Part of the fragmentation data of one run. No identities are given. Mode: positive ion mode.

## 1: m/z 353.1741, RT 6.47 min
m/z:
123.105; 141.184; 142.923; 161.202; 172.187; 181.205; 215.233; 217.276; 219.268; 227.151; 239.227; 265.235; 267.298; 275.282; 279.351; 317.387; 335.195; 336.401
abundance:
2.2; 2.9; 100.0; 2.2; 2.2; 5.2; 3.4; 2.4; 2.5; 2.7; 2.8; 7.4; 3.9; 4.8; 5.2; 3.9; 31.7; 54.5

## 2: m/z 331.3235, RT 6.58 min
m/z:
268.264; 269.268; 270.271; 331.325
abundance:
11.5; 32.4; 100.0; 29.8

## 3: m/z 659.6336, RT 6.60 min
m/z:
328.178; 329.285; 351.374; 427.470; 449.046; 460.380; 478.494; 492.449; 507.362; 535.526; 551.422; 563.375; 566.507; 577.276; 601.989; 635.882; 641.713; 642.575
abundance:
20.5; 31.6; 43.1; 29.0; 18.7; 38.4; 22.8; 22.1; 18.8; 25.4; 16.3; 16.3; 40.1; 48.4; 16.4; 46.8; 41.8; 100.0

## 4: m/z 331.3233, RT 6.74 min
m/z:
268.265; 269.267; 270.271
abundance:
11.6; 26.6; 100.0

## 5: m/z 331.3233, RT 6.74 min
m/z:
268.342; 269.323; 270.291
abundance:
18.3; 100.0; 53.6

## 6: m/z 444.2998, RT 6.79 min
m/z:
175.205; 218.184; 268.250; 305.881; 338.683; 375.039; 420.813; 444.303
abundance:
26.5; 28.3; 36.2; 29.9; 29.2; 32.7; 30.4; 100.0

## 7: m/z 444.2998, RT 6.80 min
m/z:
118.145; 128.948; 251.293; 258.763; 263.150; 318.297; 326.677; 357.430; 359.942; 366.376; 373.184; 384.341; 386.398; 391.379; 409.411; 425.852; 427.374; 435.436
abundance:
4.1; 3.1; 5.7; 3.8; 3.6; 6.0; 4.6; 9.8; 4.5; 5.3; 8.4; 18.9; 19.6; 9.4; 7.1; 10.0; 100.0; 9.0

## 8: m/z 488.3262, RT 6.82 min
m/z:
177.025; 241.019; 243.060; 294.355; 327.346; 370.270; 386.215; 388.272; 403.268; 408.364; 409.430; 410.173; 430.352; 447.221; 462.015; 471.426; 474.078; 479.335
abundance:
3.6; 3.3; 5.8; 5.8; 7.2; 3.2; 2.9; 4.1; 3.0; 11.5; 8.1; 7.7; 10.3; 6.5; 4.6; 100.0; 3.1; 5.6

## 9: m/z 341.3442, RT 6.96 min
m/z:
84.065; 85.054; 114.093; 116.113; 128.146; 280.257; 281.310; 285.290; 322.360
abundance:
100.0; 40.3; 18.1; 2.2; 2.3; 2.2; 5.2; 2.4; 20.8

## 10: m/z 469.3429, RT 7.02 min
m/z:
117.104; 175.146; 184.135; 221.126; 240.186; 329.233; 330.857; 333.259; 339.312; 373.318; 377.269; 381.426; 389.225; 395.217; 409.374; 411.373; 451.374; 452.407
abundance:
25.6; 2.2; 2.4; 2.5; 2.7; 5.0; 2.6; 2.7; 4.0; 2.7; 3.1; 2.2; 2.4; 4.4; 11.3; 100.0; 17.7; 28.7

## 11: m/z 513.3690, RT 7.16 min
m/z:
271.324; 373.376; 375.171; 431.204; 452.918; 454.065; 455.200; 495.286; 496.362
abundance:
2.5; 4.7; 100.0; 4.7; 5.3; 10.6; 86.5; 15.0; 10.3

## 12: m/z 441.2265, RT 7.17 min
m/z:
133.082; 177.122; 209.116; 291.257; 299.305; 315.189; 327.210; 335.286; 382.367; 383.184; 422.395; 423.511; 424.397; 432.125; 432.896
abundance:
5.0; 2.9; 5.2; 4.8; 2.5; 100.0; 3.3; 4.3; 2.2; 2.5; 4.7; 20.3; 6.5; 89.5; 15.1

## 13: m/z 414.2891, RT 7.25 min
m/z:
88.043; 351.375; 397.326
abundance:
22.7; 3.1; 100.0

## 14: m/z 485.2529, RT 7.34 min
m/z:
133.045; 165.041; 177.169; 209.121; 271.272; 291.308; 299.742; 315.139; 317.350; 334.371; 359.204; 400.041; 423.311; 424.392; 427.429; 466.782; 467.527; 468.498
abundance:
6.8; 10.8; 10.3; 4.7; 7.0; 11.3; 2.1; 2.7; 2.3; 3.4; 100.0; 2.1; 2.9; 3.2; 9.5; 2.8; 5.1; 7.1

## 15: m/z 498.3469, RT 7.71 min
m/z:
104.079; 105.094; 184.061; 185.064; 186.048; 478.381; 479.398; 480.393
abundance:
9.5; 4.2; 34.4; 14.2; 6.8; 4.3; 49.2; 100.0

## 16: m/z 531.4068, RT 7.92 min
m/z:
104.107; 105.110; 184.074; 185.077; 186.078; 512.393; 513.396; 531.407
abundance:
45.2; 11.6; 100.0; 30.4; 13.5; 6.0; 5.2; 13.2

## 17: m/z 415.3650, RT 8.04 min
m/z:
119.110; 133.112; 137.075; 221.154; 272.275; 287.340; 349.383; 355.374; 357.384; 398.382
abundance:
29.1; 2.9; 2.4; 3.2; 2.2; 2.7; 2.1; 3.4; 100.0; 45.2

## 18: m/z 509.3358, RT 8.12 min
m/z:
184.046; 368.324; 447.334; 448.310; 465.327; 466.346; 491.257
abundance:
3.4; 7.5; 4.6; 92.3; 4.2; 100.0; 15.4

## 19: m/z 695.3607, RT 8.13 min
m/z:
184.190; 221.237; 316.086; 339.419; 433.399; 507.699; 531.523; 541.240; 579.344; 609.635; 613.287; 623.339; 633.783; 635.370; 636.521; 637.599; 639.604; 659.680
abundance:
29.7; 11.9; 30.8; 16.0; 31.3; 14.1; 37.7; 11.3; 14.5; 10.5; 100.0; 15.1; 25.6; 22.0; 24.0; 12.6; 23.5; 16.1

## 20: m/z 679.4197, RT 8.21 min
m/z:
177.072; 265.197; 291.318; 292.120; 309.231; 335.254; 379.213; 401.323; 475.383; 536.335; 597.184; 615.796; 617.358; 618.498; 621.045; 661.353; 662.497; 670.443
abundance:
2.4; 2.7; 5.2; 4.3; 2.5; 2.5; 2.3; 26.6; 2.8; 5.0; 7.5; 3.5; 2.5; 5.6; 4.7; 75.0; 100.0; 2.2

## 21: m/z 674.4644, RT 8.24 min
m/z:
315.205; 489.422; 527.390; 531.477; 543.175; 545.277; 557.567; 583.481; 592.594; 600.016; 600.633; 601.297; 602.296; 615.481; 638.694; 639.461; 656.508; 657.424
abundance:
5.2; 5.3; 10.0; 9.7; 4.1; 100.0; 7.0; 14.5; 4.5; 12.3; 10.5; 54.8; 6.8; 6.2; 5.8; 32.1; 27.9; 27.8

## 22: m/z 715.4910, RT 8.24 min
m/z:
291.257; 311.270; 397.735; 459.225; 527.554; 545.245; 555.705; 604.214; 623.510; 633.036; 641.211; 654.539; 655.203; 657.112; 669.662; 671.094; 679.281; 698.440
abundance:
14.0; 18.3; 18.1; 44.0; 29.4; 12.9; 14.3; 12.6; 16.1; 100.0; 14.1; 27.0; 14.7; 30.3; 26.8; 53.7; 38.8; 26.6

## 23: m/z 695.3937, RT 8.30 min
m/z:
338.371; 395.332; 437.216; 446.111; 495.341; 505.385; 506.582; 507.571; 541.556; 565.218; 579.510; 583.003; 607.469; 635.311; 639.544; 676.480; 677.608; 678.453
abundance:
26.0; 26.0; 26.9; 21.7; 28.4; 59.3; 59.0; 44.0; 30.1; 44.3; 22.1; 26.8; 39.4; 26.6; 66.5; 24.6; 100.0; 32.3

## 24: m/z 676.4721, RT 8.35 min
m/z:
184.069; 377.312; 492.598; 519.511; 546.739; 547.389; 571.522; 573.197; 594.285; 606.771; 608.262; 615.429; 616.326; 617.407; 618.461; 641.681; 658.617; 659.736
abundance:
100.0; 5.1; 4.4; 4.9; 3.0; 3.9; 4.1; 3.4; 7.1; 4.1; 4.2; 4.6; 8.3; 8.4; 4.9; 2.9; 10.7; 23.2

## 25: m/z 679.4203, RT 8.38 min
m/z:
175.073; 301.131; 317.048; 401.244; 447.487; 530.418; 536.363; 574.374; 618.607; 619.290; 621.293; 622.474; 636.625; 661.288; 662.438; 663.070
abundance:
2.1; 3.8; 2.4; 5.7; 2.1; 2.8; 2.5; 3.3; 4.4; 2.4; 2.2; 3.2; 2.4; 30.4; 100.0; 2.2

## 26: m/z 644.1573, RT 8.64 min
m/z:
299.973; 383.271; 399.744; 459.363; 462.414; 496.691; 500.548; 511.337; 532.498; 546.647; 562.379; 583.242; 584.380; 589.632; 625.578; 626.564; 627.555; 632.347
abundance:
24.0; 17.4; 16.9; 23.5; 12.5; 25.8; 12.1; 23.9; 11.8; 18.2; 12.0; 14.6; 13.3; 12.6; 11.9; 100.0; 55.6; 14.2

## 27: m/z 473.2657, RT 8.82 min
m/z:
206.259; 262.281; 272.218; 285.332; 295.295; 303.192; 323.301; 344.111; 352.380; 363.683; 389.424; 391.290; 417.712; 427.497; 444.445; 454.864; 455.542; 456.428
abundance:
21.0; 22.6; 27.0; 21.6; 32.2; 16.8; 30.5; 80.3; 31.2; 25.6; 27.8; 29.7; 46.4; 51.6; 22.1; 50.2; 65.2; 100.0

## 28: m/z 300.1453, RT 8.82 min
m/z:
116.022; 125.845; 146.868; 186.890; 195.765; 209.916; 219.826; 227.785; 240.043; 268.264; 269.268; 282.279; 300.145
abundance:
0.6; 0.6; 0.6; 0.6; 0.5; 0.6; 0.7; 0.6; 0.7; 7.9; 2.8; 2.5; 100.0

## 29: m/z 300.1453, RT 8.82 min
m/z:
99.136; 171.053; 196.167; 209.253; 268.330; 269.310; 282.264; 283.297; 283.953
abundance:
2.6; 2.3; 2.9; 2.9; 69.6; 19.5; 100.0; 17.1; 2.0

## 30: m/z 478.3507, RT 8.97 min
m/z:
195.124; 296.099; 302.288; 314.145; 328.759; 337.302; 371.151; 377.156; 393.169; 418.350; 420.245; 421.206; 434.417; 435.476; 442.444; 460.372; 461.346; 470.002
abundance:
11.1; 10.8; 32.3; 20.2; 16.0; 19.1; 11.1; 100.0; 14.2; 18.4; 47.8; 43.4; 12.6; 16.3; 33.8; 82.3; 81.4; 11.2

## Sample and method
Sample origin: Homo sapiens
Mass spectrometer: LTQ Orbitrap Velos
Material: cells
Treatment: viral protein orf8 plasmid
Time: 48 h
Strain: HEK293T
Data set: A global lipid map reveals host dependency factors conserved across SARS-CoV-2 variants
